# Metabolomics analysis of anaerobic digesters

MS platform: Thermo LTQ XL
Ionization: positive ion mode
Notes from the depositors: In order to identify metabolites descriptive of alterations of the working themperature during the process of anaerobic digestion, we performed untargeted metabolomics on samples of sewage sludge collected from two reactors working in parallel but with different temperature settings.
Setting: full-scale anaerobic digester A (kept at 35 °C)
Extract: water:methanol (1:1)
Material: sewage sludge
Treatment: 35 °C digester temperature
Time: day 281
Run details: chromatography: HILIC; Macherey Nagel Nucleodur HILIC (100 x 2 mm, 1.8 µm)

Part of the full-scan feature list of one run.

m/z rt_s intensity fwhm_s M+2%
200.019 839 4.3e4 11 -
301.983 839 9.4e3 6 -
496.956 840 1.4e4 21 -
464.307 840 1.0e4 7 -
261.047 840 8.9e3 4 -
280.953 840 8.2e3 8 -
60.057 841 1.5e4 7 -
200.036 841 8.8e3 8 -
124.086 841 8.7e3 22 -
286.122 842 1.2e4 5 -
326.067 842 2.1e4 36 -
139.987 842 1.3e4 20 -
98.965 843 7.6e3 12 -
165.109 844 2.7e5 14 -
268.097 844 2.4e4 28 -
114.893 845 1.1e4 17 -
164.140 845 1.0e4 7 -
201.020 845 8.0e3 7 -
282.013 846 8.9e3 12 -
326.069 848 1.8e4 22 -
391.284 848 1.3e4 18 -
212.087 848 1.1e4 44 -
330.897 848 1.0e4 16 -
243.287 848 9.3e3 17 -
83.060 848 8.5e3 8 -
384.082 849 4.3e4 34 -
118.086 849 2.3e4 10 -
104.107 849 1.6e4 4 -
193.144 849 9.4e3 16 -
123.091 850 4.0e5 4 -
96.921 850 1.5e4 14 -
496.956 850 1.1e4 4 -
261.131 850 9.2e3 12 -
200.017 850 2.1e4 12 -
261.047 850 1.3e4 18 -
455.348 850 1.2e4 25 -
157.997 850 9.6e3 20 -
158.980 850 9.4e3 7 -
590.427 850 8.5e3 8 -
200.013 851 1.6e4 16 -
356.940 851 8.8e3 6 -
164.106 852 7.9e4 4 -
101.071 852 5.2e4 88 -
288.117 852 1.5e4 17 -
98.974 852 9.6e3 5 -
411.322 852 8.9e3 10 -
112.895 853 2.3e4 25 -
82.026 853 1.1e4 25 -
202.056 853 9.8e3 11 -
155.154 853 9.5e3 35 -
192.141 854 7.6e4 51 -
77.071 854 2.9e4 24 -
114.091 854 1.6e4 12 -
185.021 854 1.3e4 7 -
218.943 854 1.3e4 10 -
274.274 854 1.2e4 128 -
159.015 854 1.1e4 7 -
158.001 854 9.9e3 11 -
122.964 854 8.5e3 9 -
287.117 855 9.9e4 22 -
98.975 855 4.8e4 6 -
200.019 855 3.5e4 14 -
306.263 855 1.3e4 7 -
309.099 855 1.2e4 26 -
301.984 855 1.0e4 4 -
98.965 855 9.9e3 14 -
303.068 855 9.6e3 20 -
61.047 855 9.2e3 8 -
218.975 855 8.3e3 8 -
193.141 855 7.7e3 16 -
286.122 858 9.6e3 5 -
480.280 858 1.3e4 17 -
232.929 858 9.3e3 7 -
243.288 858 9.2e3 5 -
131.162 858 9.0e3 6 -
512.930 858 8.7e3 12 -
200.032 859 1.8e4 17 -
200.015 859 1.4e4 6 -
200.035 859 1.0e4 6 -
158.012 860 2.6e5 20 -
98.975 860 3.7e4 4 -
139.990 860 1.2e4 13 -
146.095 860 1.1e4 7 -
104.107 861 1.9e4 18 -
200.042 861 1.6e4 8 -
268.103 861 1.4e4 7 -
242.087 861 1.4e4 45 -
260.957 861 1.1e4 7 -
256.939 861 9.5e3 6 -
172.907 861 9.1e3 7 -
200.030 862 2.4e4 15 -
194.623 862 9.7e3 53 -
508.331 862 7.6e3 10 -
159.999 863 1.6e4 19 -
104.992 864 2.7e4 20 -
496.956 864 1.2e4 8 -
330.336 864 9.6e3 19 -
81.520 865 1.2e4 9 -
303.006 865 8.8e3 7 -
158.012 866 2.8e5 4 -
268.097 866 1.8e4 19 -
185.048 866 1.6e4 16 -
191.022 866 1.4e4 15 -
256.951 866 1.3e4 25 -
107.031 866 1.2e4 9 -
143.019 866 9.9e3 6 -
217.105 866 8.2e3 8 -
165.051 866 1.1e5 21 -
208.557 866 1.8e4 17 -
114.091 866 1.6e4 11 -
83.060 866 9.2e3 12 -
180.975 866 7.7e3 6 -
282.013 867 5.8e4 24 24
342.035 867 7.4e3 9 -
158.012 868 3.2e5 6 -
183.061 868 1.2e5 15 -
98.975 868 5.6e4 11 -
202.056 868 5.2e4 21 -
124.024 868 1.7e4 8 -
222.026 868 1.1e4 19 -
200.945 868 9.7e3 10 -
168.123 868 8.1e3 15 -
301.008 869 6.3e4 21 -
201.072 869 3.2e4 19 -
166.051 869 1.9e4 8 -
167.048 869 1.3e4 15 -
203.040 869 1.2e4 26 -
322.990 870 1.8e4 27 -
338.963 870 1.6e4 20 -
356.472 870 1.2e4 6 -
185.021 870 9.2e3 7 -
184.045 871 2.9e5 19 13
200.026 871 5.8e4 9 -
200.019 871 5.1e4 10 -
142.035 871 3.0e4 19 -
158.994 871 1.8e4 18 -
325.073 871 1.8e4 28 -
124.024 871 1.7e4 15 -
524.306 871 1.5e4 57 -
398.976 871 1.3e4 35 -
330.897 871 1.1e4 13 -
258.972 871 1.0e4 12 -
200.013 872 2.4e4 31 -
200.031 872 2.1e4 13 -
165.001 872 9.4e3 7 -
568.332 872 8.9e3 36 -
286.120 873 1.7e4 8 -
185.059 873 1.1e4 30 -
96.922 873 1.1e4 22 -
243.288 874 9.0e3 11 -
199.039 874 3.0e5 53 -
164.107 874 9.0e4 19 -
287.116 874 8.0e4 11 -
81.988 874 5.3e4 10 -
256.939 874 1.1e4 12 -
199.982 874 1.1e4 24 -
259.060 874 1.1e4 17 -
200.008 874 9.2e3 12 -
200.064 874 8.3e3 15 -
166.054 874 8.2e3 6 -
118.086 875 2.4e4 16 -
240.987 875 1.9e4 13 -
143.019 875 1.1e4 7 -
172.907 875 1.0e4 5 -
98.000 875 9.4e3 6 -
206.027 875 8.2e3 8 -
178.125 876 2.8e4 7 -
175.119 876 1.8e4 10 -
199.001 876 1.1e4 45 -
200.037 876 1.0e4 9 -
109.076 876 9.8e3 5 -
241.528 877 2.6e4 48 -
300.024 877 1.9e4 21 -
225.072 877 1.6e4 19 -
268.103 877 9.7e3 10 -
130.058 877 8.6e3 13 -
168.123 877 7.6e3 8 -
104.992 879 1.7e4 7 -
200.009 879 1.3e4 7 -
474.974 880 3.8e4 51 -
158.984 880 2.9e4 5 -
261.048 880 1.9e4 18 -
204.141 880 1.6e4 14 -
146.099 880 1.4e4 41 -
124.024 880 1.4e4 17 -
105.042 880 1.3e4 5 -
307.488 881 2.6e4 8 -
90.526 881 2.4e4 17 -
473.991 881 1.3e4 13 -
158.981 881 1.2e4 55 -
257.977 881 1.0e4 18 -
298.994 882 2.6e4 50 -
107.031 882 2.5e4 11 -
324.061 882 7.7e3 8 -
165.109 882 3.1e5 24 -
98.975 882 6.6e4 12 -
223.010 882 2.0e4 27 -
286.483 882 8.8e3 8 -
60.057 882 8.6e3 10 -
166.107 883 1.5e5 70 -
146.980 883 1.0e4 20 -
155.154 883 9.3e3 6 -
277.478 884 3.0e4 23 -
200.035 884 1.2e4 6 -
256.955 885 1.1e4 17 -
200.018 886 6.6e4 9 -
141.005 886 4.1e4 10 -
218.028 886 1.1e4 8 -
207.159 886 1.0e4 6 -
376.023 886 1.0e4 16 -
256.964 887 2.8e5 63 -
166.106 887 1.8e5 55 -
200.026 887 7.4e4 20 -
316.002 887 7.2e4 63 -
217.049 887 5.9e4 46 -
183.047 887 3.6e4 18 -
572.942 887 2.3e4 16 -
320.978 887 2.0e4 24 -
143.994 887 1.8e4 31 -
86.517 887 1.4e4 22 -
262.042 887 1.3e4 12 -
377.007 888 5.4e4 59 -
81.988 888 4.6e4 17 -
237.979 888 3.7e4 74 -
202.027 888 3.3e4 31 -
191.022 888 1.9e4 65 -
364.091 888 1.7e4 5 -
139.989 888 1.5e4 25 -
102.034 888 1.4e4 37 -
200.010 888 1.3e4 9 -
212.087 888 1.1e4 19 -
290.513 888 1.1e4 8 -
217.104 888 1.0e4 8 -
200.019 889 6.9e4 12 -
139.999 889 1.8e4 13 -
221.022 889 1.3e4 15 -
197.960 889 9.6e3 21 -
165.109 889 2.7e5 10 -
204.016 889 7.2e4 75 -
81.520 889 3.9e4 5 -
222.026 889 1.4e4 48 -
98.000 889 1.3e4 12 -
251.044 889 1.2e4 17 -
268.103 889 1.2e4 20 -
590.426 889 1.0e4 27 -
232.929 889 1.0e4 17 -
503.377 889 8.9e3 5 -
524.305 890 1.1e4 18 -
258.971 890 1.0e4 17 -
256.939 890 1.0e4 10 -
218.996 891 3.7e4 22 -
199.941 891 1.4e4 84 -
95.523 891 8.0e3 11 -
98.975 893 6.5e4 12 -
220.021 893 4.6e4 66 -
496.956 893 1.7e4 29 -
105.042 893 1.6e4 12 -
124.095 893 1.5e4 9 -
240.987 893 9.9e3 4 -
354.941 894 1.2e5 109 -
256.973 894 1.2e5 151 -
358.012 894 5.4e4 6 -
158.986 894 3.2e4 7 -
256.946 894 1.8e4 27 -
301.984 894 1.7e4 32 -
164.049 894 1.7e4 134 -
391.285 894 1.6e4 10 -
167.110 894 1.3e4 14 -
219.007 894 9.0e3 4 -
158.012 895 3.6e5 4 -
260.044 895 2.0e5 79 -
414.954 895 7.2e4 51 -
208.558 895 2.1e4 3 -
102.034 895 2.0e4 11 -
201.020 895 1.5e4 57 -
185.021 895 1.4e4 19 -
326.068 895 1.4e4 20 -
146.099 895 1.2e4 5 -
278.055 895 9.3e3 8 -
241.049 896 8.4e4 58 -
257.968 896 1.7e4 46 -
192.052 896 1.7e4 5 -
259.060 896 1.4e4 21 -
218.974 896 1.1e4 12 -
200.945 896 1.0e4 15 -
90.526 897 2.4e4 7 -
166.113 897 1.6e4 30 -
364.091 897 1.4e4 22 -
200.035 897 1.3e4 16 -
123.091 897 4.0e5 24 -
81.520 897 2.2e4 19 -
105.042 897 1.6e4 36 -
228.494 897 1.3e4 21 -
200.027 898 5.9e4 35 -
200.017 898 5.2e4 6 -
200.029 898 3.5e4 8 -
159.999 898 2.4e4 10 -
181.032 898 1.2e4 19 -
415.957 898 1.0e4 4 -
239.106 898 9.5e3 6 -
164.106 899 9.8e4 10 -
240.015 899 1.8e4 54 -
79.991 899 1.7e4 12 -
139.999 899 1.5e4 9 -
286.120 899 1.3e4 6 -
321.131 899 7.9e3 8 -
255.989 900 3.2e4 23 -
165.116 900 1.7e4 21 -
164.103 901 2.7e4 18 -
162.989 901 1.8e4 37 -
325.072 901 1.5e4 14 -
455.348 901 1.2e4 5 -
181.981 901 8.2e3 6 -
98.975 902 7.8e4 4 -
287.117 902 7.1e4 79 -
192.545 902 1.3e4 8 -
306.996 902 1.1e4 9 -
60.057 902 7.9e3 7 -
178.125 903 2.4e4 4 -
391.225 903 1.3e4 10 -
355.945 903 1.1e4 19 -
260.957 903 8.1e3 5 -
177.007 904 1.8e4 43 -
262.042 904 1.3e4 15 -
322.990 904 1.0e4 6 -
256.950 905 2.3e4 31 -
232.929 905 1.1e4 5 -
164.106 905 8.7e4 4 -
436.945 905 1.2e4 5 -
255.942 905 8.5e3 9 -
164.116 906 3.6e4 9 -
256.953 906 2.0e4 19 -
79.990 906 1.8e4 8 -
164.140 906 1.6e4 22 -
139.991 906 9.5e3 8 -
146.094 907 2.4e4 8 -
158.988 907 1.6e4 4 -
157.999 907 1.1e4 6 -
98.965 907 1.0e4 19 -
155.154 907 9.4e3 7 -
251.044 907 8.2e3 10 -
165.109 908 2.6e5 16 -
146.093 908 2.0e4 6 -
164.099 908 1.6e4 6 -
391.284 908 1.4e4 19 -
198.483 908 7.9e3 8 -
218.996 909 2.7e4 27 -
356.472 909 2.1e4 12 -
104.992 909 2.0e4 26 -
114.091 909 1.9e4 60 -
208.558 909 1.7e4 19 -
147.112 909 1.6e4 14 -
260.957 909 1.3e4 8 -
200.036 909 1.1e4 20 -
356.939 909 9.8e3 8 -
168.122 909 9.8e3 7 -
198.185 910 3.2e4 74 -
524.306 910 1.5e4 7 -
243.288 910 1.1e4 15 -
199.982 910 1.0e4 26 -
203.019 910 1.0e4 14 -
200.033 911 1.7e4 4 -
228.001 911 1.1e4 8 -
194.638 911 9.9e3 80 -
325.073 912 1.5e4 23 -
257.977 913 1.3e4 10 -
193.143 913 1.1e4 4 -
221.021 913 8.0e3 4 -
158.012 913 3.6e5 4 -
164.121 913 1.5e4 17 -
568.332 913 9.4e3 13 -
199.180 913 9.3e3 6 -
90.526 914 1.8e4 13 -
167.110 914 1.3e4 12 -
185.021 914 1.1e4 13 -
277.104 915 9.7e3 5 -
512.931 915 8.9e3 5 -
158.012 916 3.6e5 4 -
164.080 916 1.6e4 32 -
330.336 916 1.2e4 19 -
200.063 916 1.1e4 26 -
142.034 916 1.0e4 6 -
258.971 916 8.8e3 9 -
158.986 917 2.5e4 28 -
102.034 917 1.4e4 23 -
365.970 917 1.1e4 23 -
218.975 917 1.1e4 16 -
112.896 918 1.6e4 19 -
455.347 918 1.4e4 12 -
232.929 918 1.2e4 14 -
96.921 918 1.1e4 4 -
98.000 918 1.1e4 9 -
104.992 919 1.7e4 5 -
411.322 919 1.1e4 12 -
200.018 920 3.6e4 16 -
59.061 920 2.7e4 8 -
164.118 920 2.0e4 34 -
590.425 920 1.1e4 24 -
219.022 920 9.0e3 7 -
219.010 920 8.5e3 6 -
